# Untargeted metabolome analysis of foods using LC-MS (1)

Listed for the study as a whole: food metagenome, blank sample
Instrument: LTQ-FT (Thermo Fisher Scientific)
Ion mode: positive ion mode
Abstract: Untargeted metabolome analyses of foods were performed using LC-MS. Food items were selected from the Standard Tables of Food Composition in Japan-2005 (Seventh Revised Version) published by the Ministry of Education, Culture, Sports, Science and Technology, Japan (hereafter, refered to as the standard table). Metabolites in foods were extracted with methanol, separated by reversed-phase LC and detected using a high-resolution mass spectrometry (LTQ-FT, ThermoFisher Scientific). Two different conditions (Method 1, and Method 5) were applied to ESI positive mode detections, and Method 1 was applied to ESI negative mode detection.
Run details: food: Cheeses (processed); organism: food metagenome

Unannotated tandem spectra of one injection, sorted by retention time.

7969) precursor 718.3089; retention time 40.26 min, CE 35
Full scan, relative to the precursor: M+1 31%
mz:
245.202,261.233,283.214,311.106,341.223,408.194,429.159,472.439,474.315,489.161,490.247,491.479,561.468,571.305,603.777,604.641,651.569,668.631,692.621,699.432,700.355,706.981
height:
999,30,49,155,29,793,132,39,310,172,340,36,33,92,161,37,33,161,34,86,123,39

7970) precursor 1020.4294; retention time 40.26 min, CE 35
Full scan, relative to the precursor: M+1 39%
mz:
511.179,609.268,640.440,689.212,705.454,707.310,722.321,723.366,724.405,738.452,741.498,803.323,820.276,821.298,839.335,886.504,904.462,905.467,922.529,984.270,1002.426,1003.590
height:
57,62,326,43,37,35,75,160,46,181,580,40,104,136,190,50,248,35,999,36,680,66

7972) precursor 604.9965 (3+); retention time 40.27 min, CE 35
mz:
292.117,578.439,593.733,733.072,733.760,761.752,762.586,763.488
height:
58,20,218,57,45,999,150,23

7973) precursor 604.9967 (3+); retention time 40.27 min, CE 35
mz:
292.151,578.418,593.583,628.107,733.236,761.778,817.175
height:
53,25,228,21,98,999,21

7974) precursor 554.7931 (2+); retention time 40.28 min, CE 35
mz:
263.116,353.232,382.236,400.248,423.931,434.065,468.305,472.361,481.547,513.386,532.044,546.133,641.500,642.540,691.440,709.539,710.596,756.448,818.534,819.553,846.513,847.623
height:
260,30,60,47,67,59,45,37,221,34,110,122,112,35,78,78,23,48,52,39,999,309

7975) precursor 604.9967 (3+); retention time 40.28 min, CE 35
mz:
275.111,292.135,579.003,593.783,733.216,761.741,762.692,763.807,817.266
height:
28,53,22,270,79,999,260,21,22

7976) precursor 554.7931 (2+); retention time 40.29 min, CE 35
mz:
263.081,264.132,353.177,400.225,434.075,468.279,472.432,481.564,513.281,532.145,546.095,641.532,642.461,691.410,692.572,709.522,710.550,756.513,818.513,846.511,847.594,848.659
height:
303,38,44,38,30,47,69,176,37,83,157,113,46,59,34,96,31,55,53,999,460,55

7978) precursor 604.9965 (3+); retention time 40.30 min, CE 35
mz:
292.136,578.365,593.671,733.294,761.743,762.984,817.296
height:
54,33,219,101,999,48,33

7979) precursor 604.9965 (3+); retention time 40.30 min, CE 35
mz:
275.121,292.159,349.130,522.062,578.528,593.732,628.041,733.261,734.198,752.997,761.506,762.168,763.286,817.318,825.825
height:
49,113,23,24,69,473,28,163,26,30,923,999,45,43,31

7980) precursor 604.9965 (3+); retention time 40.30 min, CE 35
mz:
275.098,292.113,578.642,593.755,733.329,734.337,761.760,762.673,817.226
height:
22,78,42,277,98,21,999,260,30

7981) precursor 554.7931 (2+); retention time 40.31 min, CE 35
mz:
263.156,264.221,353.276,382.408,424.032,434.057,443.134,468.261,472.552,481.576,532.074,545.917,546.585,641.495,642.427,691.521,709.513,818.512,819.554,846.547,847.546,848.508
height:
316,43,43,49,36,49,33,57,47,164,64,60,62,117,45,66,96,68,35,999,434,106

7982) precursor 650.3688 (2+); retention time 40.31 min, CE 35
mz:
230.174,292.247,329.234,391.382,535.926,571.277,584.415,680.489,729.557,858.432,909.519,910.558,971.589,1008.569,1070.604,1071.631
height:
141,28,44,66,21,27,39,24,85,56,187,28,151,91,999,150

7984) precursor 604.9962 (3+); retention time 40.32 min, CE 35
mz:
275.194,292.110,578.611,593.817,733.277,734.205,761.831,762.741,764.064,817.199
height:
20,74,45,319,97,26,999,226,25,41

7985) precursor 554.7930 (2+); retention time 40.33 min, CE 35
mz:
263.184,382.381,400.168,423.910,442.841,468.323,472.493,481.524,513.383,532.151,546.134,547.018,641.487,642.518,691.445,692.634,709.459,756.488,818.623,846.555,847.547,848.607
height:
293,47,35,43,34,44,57,165,45,87,137,34,127,38,68,32,83,45,62,999,466,100

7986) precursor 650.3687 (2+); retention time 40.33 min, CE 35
mz:
230.137,292.238,329.217,391.397,571.254,584.428,680.376,729.537,858.574,909.469,910.623,971.569,972.706,1008.576,1070.597,1071.640
height:
129,34,38,73,32,30,42,112,48,192,31,177,23,122,999,189

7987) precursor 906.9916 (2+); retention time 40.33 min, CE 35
mz:
478.233,530.421,732.985,733.660,753.284,761.734,817.141,868.572,889.527,890.247,898.429,928.614,929.592,1042.617,1043.637,1155.711,1156.711,1254.818,1255.800,1283.583,1284.538,1521.884
height:
121,354,160,103,120,999,104,119,234,288,114,706,247,599,242,596,330,222,126,260,143,132

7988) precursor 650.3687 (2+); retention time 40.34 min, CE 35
mz:
213.118,230.107,292.231,329.221,391.392,563.840,571.222,584.545,616.512,680.513,729.507,730.527,858.541,909.517,910.608,971.640,972.621,1008.541,1009.676,1070.618,1071.657
height:
21,175,39,73,91,21,40,33,24,33,106,31,37,246,90,162,67,101,48,999,543

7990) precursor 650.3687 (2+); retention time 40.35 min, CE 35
mz:
230.120,292.303,329.227,391.435,571.261,584.450,729.482,858.677,909.567,971.600,1008.551,1070.631,1071.673
height:
140,30,42,49,23,30,87,32,185,158,99,999,120

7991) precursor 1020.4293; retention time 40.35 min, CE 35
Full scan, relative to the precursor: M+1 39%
mz:
511.262,609.366,622.452,640.496,689.309,705.495,707.120,722.402,723.390,738.330,741.435,803.300,820.240,821.352,839.408,872.575,886.518,904.504,922.449,984.281,1002.379,1003.557
height:
50,56,31,307,42,34,52,115,137,209,578,28,119,129,158,29,45,250,999,29,780,93

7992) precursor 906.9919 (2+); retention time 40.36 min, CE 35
mz:
478.390,530.480,733.256,761.755,771.466,817.026,868.451,885.448,889.832,890.553,898.435,928.592,929.680,1042.646,1043.671,1155.703,1156.870,1254.735,1255.849,1283.540,1284.591,1521.915
height:
106,377,181,999,124,98,156,117,349,93,84,690,301,681,305,644,253,213,135,206,137,126

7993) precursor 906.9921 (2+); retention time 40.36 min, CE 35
mz:
478.145,530.393,591.275,733.150,752.761,761.724,771.408,868.517,885.490,889.717,928.604,929.719,1025.686,1042.647,1043.714,1155.696,1156.732,1254.844,1255.788,1283.626,1284.664,1521.984
height:
103,305,64,209,90,999,67,122,123,440,670,179,106,622,193,677,197,200,99,201,111,107

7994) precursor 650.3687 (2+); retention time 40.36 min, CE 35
mz:
230.078,292.250,329.252,391.302,535.925,555.014,563.855,571.385,584.465,680.503,729.439,730.596,858.492,883.387,909.473,910.504,971.572,972.612,1008.573,1009.632,1070.617,1071.681
height:
189,37,80,81,26,21,28,29,65,35,109,36,58,23,260,83,186,120,159,42,999,582

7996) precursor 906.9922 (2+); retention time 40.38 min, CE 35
mz:
478.193,530.472,733.174,753.005,761.750,762.578,771.410,868.380,885.542,889.493,890.113,928.616,929.608,1042.650,1043.672,1155.715,1156.754,1254.786,1255.839,1283.544,1284.611,1522.000
height:
116,315,241,108,999,173,107,184,105,193,306,551,309,632,287,483,266,227,123,206,99,129

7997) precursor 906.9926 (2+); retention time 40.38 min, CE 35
mz:
478.273,530.457,591.344,733.137,761.724,771.352,831.340,868.474,885.564,889.845,928.553,929.565,1025.643,1042.652,1043.584,1155.685,1156.797,1254.682,1255.799,1283.582,1284.699,1521.916
height:
95,354,80,214,999,105,74,153,113,611,753,253,108,782,214,668,228,267,99,246,90,141

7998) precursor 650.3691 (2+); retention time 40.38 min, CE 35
mz:
230.179,292.179,329.268,391.374,400.261,535.990,563.953,571.257,584.579,616.366,641.702,729.497,730.560,858.572,909.461,910.610,971.563,972.668,1008.525,1009.681,1070.646,1071.654
height:
168,37,47,105,24,41,47,33,38,31,25,105,25,53,206,84,157,101,126,70,999,508

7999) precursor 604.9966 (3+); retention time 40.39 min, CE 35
mz:
275.117,292.120,593.393,594.022,733.178,734.129,761.777,762.564,763.292,817.273
height:
30,68,92,172,77,23,999,187,137,29

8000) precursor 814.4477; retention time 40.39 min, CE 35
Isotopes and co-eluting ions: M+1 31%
mz:
240.146,244.256,353.302,387.255,415.247,458.186,489.333,543.369,553.388,569.318,571.333,614.345,615.350,632.290,633.496,643.415,668.445,740.156,796.426,797.409
height:
24,28,162,21,22,25,24,127,37,50,999,62,29,63,29,23,50,25,54,54

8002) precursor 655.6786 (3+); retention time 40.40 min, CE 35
mz:
581.301,587.311,593.331,599.242,600.140,627.958,637.868,644.000,817.265,871.205,889.344,898.289,1861.682
height:
34,24,211,999,25,317,63,190,49,35,78,369,48

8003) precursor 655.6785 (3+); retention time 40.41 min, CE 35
mz:
581.084,587.312,593.145,599.114,601.789,622.750,627.887,637.836,643.915,776.055,817.117,871.014,889.073,898.143,1966.415
height:
40,28,279,999,26,26,424,123,197,29,62,24,107,428,49

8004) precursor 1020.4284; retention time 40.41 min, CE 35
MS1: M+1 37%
mz:
609.299,640.387,641.477,689.224,722.345,723.433,724.464,738.336,739.382,741.455,742.454,820.233,821.265,822.320,839.371,840.411,904.577,905.520,922.444,923.455,1002.422,1003.434
height:
85,327,220,74,92,220,152,270,141,647,538,118,195,85,244,150,245,269,744,999,464,827

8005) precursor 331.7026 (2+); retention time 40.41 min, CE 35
mz:
200.084,228.009,302.178,314.726,322.561,323.233,341.283,435.353,497.396,548.444,558.445
height:
202,437,23,85,135,307,23,999,33,22,31

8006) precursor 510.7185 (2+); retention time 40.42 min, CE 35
mz:
182.105,322.297,419.506,427.958,435.382,453.038,461.813,492.602,493.269,497.015,501.746,534.712,557.583,566.743,707.223,738.411,741.495,744.888,791.542,802.233,821.239,839.269
height:
100,93,135,244,141,150,706,216,86,106,999,131,96,80,209,138,327,92,83,108,161,717

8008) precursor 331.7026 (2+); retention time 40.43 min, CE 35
mz:
200.074,228.021,302.131,314.679,323.027,435.384,497.439,558.452
height:
179,417,41,93,396,999,34,30

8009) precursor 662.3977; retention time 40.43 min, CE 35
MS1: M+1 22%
mz:
228.042,253.126,305.340,322.248,323.285,324.225,341.339,418.241,435.490,463.363,469.396,480.317,497.368,498.447,515.440,541.367,610.469,627.455,628.536,644.667,645.490
height:
66,29,49,25,34,28,180,68,30,32,42,77,316,92,959,34,21,99,28,186,999

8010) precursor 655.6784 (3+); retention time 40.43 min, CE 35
mz:
571.224,581.263,587.252,593.268,599.249,600.008,627.931,637.907,644.001,776.072,817.155,871.236,889.327,898.201,1887.194,1947.272
height:
26,33,37,256,999,26,467,125,313,25,71,27,82,367,50,28

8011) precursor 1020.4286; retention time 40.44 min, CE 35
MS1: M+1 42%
mz:
511.384,609.279,640.363,641.390,689.148,722.390,723.392,724.459,738.356,739.316,741.471,742.432,820.443,821.337,839.361,840.492,904.444,905.505,922.435,923.493,1002.406,1003.427
height:
67,100,411,108,58,96,167,76,300,89,655,259,126,189,215,63,227,192,999,502,632,448

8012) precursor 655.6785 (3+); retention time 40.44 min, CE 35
mz:
571.119,581.086,587.256,593.243,599.118,627.846,637.902,643.862,817.120,856.086,870.970,889.198,898.069,898.734
height:
28,48,40,276,999,619,169,353,76,25,32,117,373,54

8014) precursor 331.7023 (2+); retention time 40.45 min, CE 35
mz:
165.984,200.057,228.023,302.269,314.742,322.981,341.239,435.375,497.410,558.407
height:
21,219,500,21,83,424,22,999,34,31

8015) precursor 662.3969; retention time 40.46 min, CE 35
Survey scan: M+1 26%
mz:
200.033,228.116,253.258,305.206,341.384,376.317,418.296,435.455,446.416,463.354,469.400,480.405,497.439,498.387,515.505,541.433,548.484,627.418,628.609,644.588,645.524,646.540
height:
26,54,23,49,153,23,86,28,22,40,33,65,341,80,845,35,27,105,22,148,999,26

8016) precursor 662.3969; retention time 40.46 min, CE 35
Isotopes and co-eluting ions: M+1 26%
mz:
228.054,253.271,305.235,322.320,323.373,324.273,341.309,342.380,418.324,435.420,463.425,469.387,480.358,497.412,498.411,515.416,516.423,627.464,628.462,644.759,645.541,646.544
height:
52,38,69,29,42,26,188,36,71,26,34,34,74,331,159,866,206,88,73,164,999,369

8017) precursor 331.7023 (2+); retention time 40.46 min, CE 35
mz:
200.134,201.038,228.018,229.117,302.347,314.909,322.572,323.376,341.316,435.362,436.381,497.399,558.455
height:
248,31,557,73,38,104,128,450,34,999,306,37,32

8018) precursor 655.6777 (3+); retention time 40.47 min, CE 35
mz:
581.212,587.236,593.308,599.207,601.890,622.966,627.949,628.709,638.103,643.937,817.209,889.166,898.305,1914.137,1924.673,1948.034
height:
46,44,230,999,24,23,662,30,179,427,77,34,364,34,24,40

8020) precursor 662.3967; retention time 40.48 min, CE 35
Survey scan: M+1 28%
mz:
228.137,253.145,305.214,322.351,323.269,324.259,341.321,418.263,435.455,446.260,463.392,469.444,480.424,497.373,498.420,515.503,627.433,628.463,644.626,645.500
height:
63,26,45,28,24,23,165,69,39,24,34,47,72,329,82,972,106,48,129,999

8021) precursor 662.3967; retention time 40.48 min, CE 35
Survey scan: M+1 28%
mz:
228.009,253.198,305.168,323.317,324.296,341.267,342.275,418.291,435.355,446.271,463.158,469.561,480.386,497.408,498.440,515.467,516.442,627.536,628.465,644.664,645.497,646.578
height:
68,28,44,27,37,176,27,64,30,30,43,35,67,319,169,908,251,81,74,160,999,425

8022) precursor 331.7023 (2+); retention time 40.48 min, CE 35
mz:
200.090,201.184,228.003,229.014,314.763,315.382,322.588,323.374,341.303,435.353,436.362,497.369,558.365
height:
200,27,503,67,51,60,126,443,23,999,337,35,21

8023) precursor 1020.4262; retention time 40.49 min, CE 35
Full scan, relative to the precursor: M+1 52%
mz:
511.307,609.226,640.375,641.428,707.174,722.387,723.450,724.405,738.298,739.344,741.446,742.511,820.323,821.337,839.319,840.372,904.472,905.503,922.466,923.488,1002.397,1003.351
height:
73,115,358,165,67,134,177,112,290,102,743,343,116,233,244,101,236,211,999,609,638,470

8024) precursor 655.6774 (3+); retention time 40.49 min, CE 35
mz:
571.149,581.042,587.141,593.151,599.174,622.923,627.868,637.946,643.839,775.944,817.018,817.623,871.204,889.309,898.197,1922.785,1936.522,1939.942,1952.222,1953.757
height:
33,24,24,243,999,27,930,197,467,41,127,30,29,70,371,20,78,91,34,45

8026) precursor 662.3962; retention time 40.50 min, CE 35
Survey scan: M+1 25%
mz:
228.065,305.259,323.303,324.224,341.232,342.337,376.250,418.297,463.411,469.516,480.374,481.418,497.403,498.406,499.439,515.467,516.423,627.507,628.466,644.650,645.511,646.474
height:
81,49,41,28,186,38,29,58,39,31,68,28,342,185,31,908,288,111,58,145,999,403

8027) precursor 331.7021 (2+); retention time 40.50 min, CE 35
mz:
200.083,201.125,228.033,229.111,302.431,314.944,322.718,323.448,341.316,435.397,436.345,497.606,558.445
height:
202,36,490,63,28,91,195,324,22,999,282,31,33

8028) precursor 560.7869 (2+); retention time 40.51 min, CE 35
mz:
316.072,333.212,403.466,477.015,480.398,525.333,525.963,542.354,552.033,579.401,641.379,708.484,787.772,788.532,789.422,805.514,806.562,845.442,952.502,953.571,973.554,974.601
height:
94,83,48,954,93,215,137,53,115,46,109,51,51,115,51,999,269,93,216,120,106,59

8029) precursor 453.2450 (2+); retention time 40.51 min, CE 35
mz:
166.060,226.124,244.094,322.200,358.296,362.247,370.844,435.473,436.378,444.679,445.433,471.272,548.524,567.287,584.305,662.474,663.488,723.442,740.499,741.543,801.558,802.611
height:
105,123,301,266,79,108,799,734,161,817,105,260,200,120,183,999,178,61,572,175,271,101

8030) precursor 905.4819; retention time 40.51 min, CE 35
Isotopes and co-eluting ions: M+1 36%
mz:
341.097,358.253,454.231,471.291,515.433,522.338,539.250,548.437,550.142,567.462,584.427,645.542,662.511,712.514,723.604,740.463,741.469,758.502,869.739,870.556,871.675,888.457
height:
21,35,21,77,40,27,22,22,42,27,53,62,581,35,36,194,70,643,26,65,55,999

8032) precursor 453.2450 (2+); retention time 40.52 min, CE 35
mz:
166.050,226.089,244.020,322.298,358.094,362.160,370.856,435.417,436.228,444.703,445.551,471.178,548.459,567.517,584.333,662.501,663.525,723.553,740.508,741.538,801.541,802.514
height:
88,172,320,280,108,120,799,482,201,918,114,227,207,93,166,999,220,76,595,136,152,83

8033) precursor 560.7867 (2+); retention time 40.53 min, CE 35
mz:
316.122,333.177,403.317,476.997,480.333,525.560,542.320,543.257,552.070,579.421,641.407,658.466,708.482,788.503,789.533,805.458,806.542,845.400,952.557,953.591,973.587,974.564
height:
106,33,69,968,101,333,48,36,86,45,112,54,66,150,50,999,407,106,252,111,170,87

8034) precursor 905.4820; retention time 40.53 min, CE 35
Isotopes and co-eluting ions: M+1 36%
mz:
341.197,358.141,454.206,471.266,497.384,515.391,548.528,567.388,584.316,645.570,662.479,712.474,723.366,740.452,741.530,758.506,791.507,870.050,870.659,871.573,887.827,888.568
height:
36,38,31,94,29,33,40,41,49,68,644,33,66,225,72,679,31,48,65,42,180,999

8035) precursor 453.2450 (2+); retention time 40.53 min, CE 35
mz:
166.029,226.028,244.030,322.249,358.328,362.281,370.747,371.353,435.398,436.338,444.691,445.411,471.194,548.404,567.202,584.316,662.503,663.506,740.518,741.600,801.502,802.530
height:
110,133,390,296,79,137,523,212,593,242,898,185,290,244,96,160,999,361,539,258,174,129

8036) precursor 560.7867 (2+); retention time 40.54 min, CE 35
mz:
316.081,333.298,403.439,476.964,480.411,525.486,542.409,552.247,553.185,579.398,641.295,642.441,788.397,789.350,805.487,806.475,807.589,845.387,952.541,953.491,973.542,974.543
height:
90,58,45,999,102,305,50,94,47,45,103,48,145,60,830,319,75,77,246,71,104,80

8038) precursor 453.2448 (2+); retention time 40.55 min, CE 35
mz:
166.016,226.059,243.986,322.249,358.115,362.229,370.801,435.407,436.455,444.658,445.462,471.253,548.447,567.344,584.375,662.508,663.574,723.498,740.522,741.572,801.468,802.517
height:
82,145,358,323,100,151,856,615,168,923,139,243,189,111,217,999,219,90,543,140,189,120

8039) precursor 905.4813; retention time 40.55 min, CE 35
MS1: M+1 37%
mz:
358.190,471.294,515.397,522.368,539.241,567.375,584.314,645.467,662.490,706.488,712.549,723.477,740.498,741.484,758.522,791.588,869.790,870.637,871.602,887.862,888.571,889.578
height:
30,110,47,29,27,31,41,93,616,29,43,51,238,81,729,29,30,81,44,149,999,36

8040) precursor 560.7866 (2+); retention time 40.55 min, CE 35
mz:
169.010,316.072,333.327,403.532,476.985,480.434,525.495,542.319,552.180,579.363,641.380,658.551,708.400,788.401,789.431,805.476,806.557,845.443,952.562,953.520,973.513,974.634
height:
48,115,84,91,999,82,308,53,94,49,114,46,40,177,49,944,352,88,263,93,149,85

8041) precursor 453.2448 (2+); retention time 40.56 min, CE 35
mz:
165.976,216.178,226.115,244.026,322.230,362.301,370.898,435.444,436.404,444.715,445.446,471.234,548.439,549.503,584.320,662.488,663.530,723.458,740.502,741.535,801.567,802.538
height:
87,66,130,285,269,152,898,695,195,999,221,245,160,70,156,894,336,71,645,215,193,129

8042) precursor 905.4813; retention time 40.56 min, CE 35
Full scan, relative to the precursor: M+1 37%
mz:
341.307,358.143,435.321,471.314,515.454,539.373,584.306,645.587,646.526,662.543,663.574,723.452,740.490,741.477,742.393,758.505,759.532,870.603,871.628,887.767,888.624,889.598
height:
33,56,29,100,59,28,59,76,30,646,235,54,262,122,28,566,244,73,62,161,999,435

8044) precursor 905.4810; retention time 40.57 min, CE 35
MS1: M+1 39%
mz:
358.189,471.206,515.348,522.377,567.288,584.372,645.479,646.519,662.507,663.525,723.439,724.362,740.556,741.481,742.547,758.509,759.543,870.599,871.519,887.865,888.637,889.660
height:
55,100,57,41,47,58,94,44,814,384,101,47,311,177,53,688,362,117,107,199,999,681
